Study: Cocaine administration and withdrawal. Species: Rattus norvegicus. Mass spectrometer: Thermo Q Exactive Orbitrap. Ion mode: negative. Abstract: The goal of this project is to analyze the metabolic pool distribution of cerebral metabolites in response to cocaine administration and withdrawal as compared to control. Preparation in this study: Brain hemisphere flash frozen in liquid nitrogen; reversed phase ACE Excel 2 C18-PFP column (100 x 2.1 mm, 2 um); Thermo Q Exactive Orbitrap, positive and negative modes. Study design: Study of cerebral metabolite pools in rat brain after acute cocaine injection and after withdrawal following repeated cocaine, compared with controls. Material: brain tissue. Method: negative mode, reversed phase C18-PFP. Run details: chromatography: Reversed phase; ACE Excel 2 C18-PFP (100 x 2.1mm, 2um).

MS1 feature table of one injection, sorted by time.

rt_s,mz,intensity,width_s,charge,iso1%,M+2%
37,830.3,2.8e4,3,-,-,-
37,477.9,2.7e4,2,-,-,-
37,928.0,2.6e4,2,-,-,-
37,850.0,2.5e4,5,-,-,-
37,160.1,2.4e4,2,-,-,-
37,801.9,2.2e4,5,-,-,-
37,632.0,2.2e4,5,-,-,-
37,463.3,2.1e4,4,-,-,-
37,792.9,2.1e4,3,-,-,-
37,127.1,1.9e4,2,-,-,-
37,456.0,1.9e4,4,-,-,-
37,660.9,1.8e4,6,-,-,-
37,148.1,1.7e4,2,-,-,-
37,754.9,1.5e4,2,-,-,-
37,990.9,1.4e4,3,-,-,-
37,295.1,1.4e4,3,-,-,-
37,847.0,1.3e4,3,-,-,-
37,779.9,1.3e4,2,-,-,-
37,756.7,1.2e4,2,-,-,-
37,662.9,1.1e4,2,-,-,-
37,314.3,9.0e3,2,-,-,-
37,228.3,6.7e3,2,-,-,-
37,611.9,6.3e3,2,-,-,-
37,527.4,6.2e3,3,-,-,-
37,835.9,4.9e4,2,-,-,-
37,515.8,4.8e4,2,-,-,-
37,547.9,4.8e4,2,-,-,-
37,747.9,4.1e4,2,-,-,-
37,154.0,4.1e4,2,1,18,-
37,541.9,3.2e4,5,-,-,-
37,666.9,3.2e4,3,-,-,-
37,483.9,3.2e4,2,-,-,-
37,976.7,2.8e4,3,-,-,-
37,730.9,2.8e4,3,-,-,-
37,724.9,2.8e4,5,-,-,-
37,930.3,2.2e4,2,-,-,-
37,337.1,1.9e4,2,-,-,-
37,711.9,1.2e4,2,-,-,-
38,447.9,3.6e4,2,-,-,-
38,309.2,3.0e4,2,-,-,-
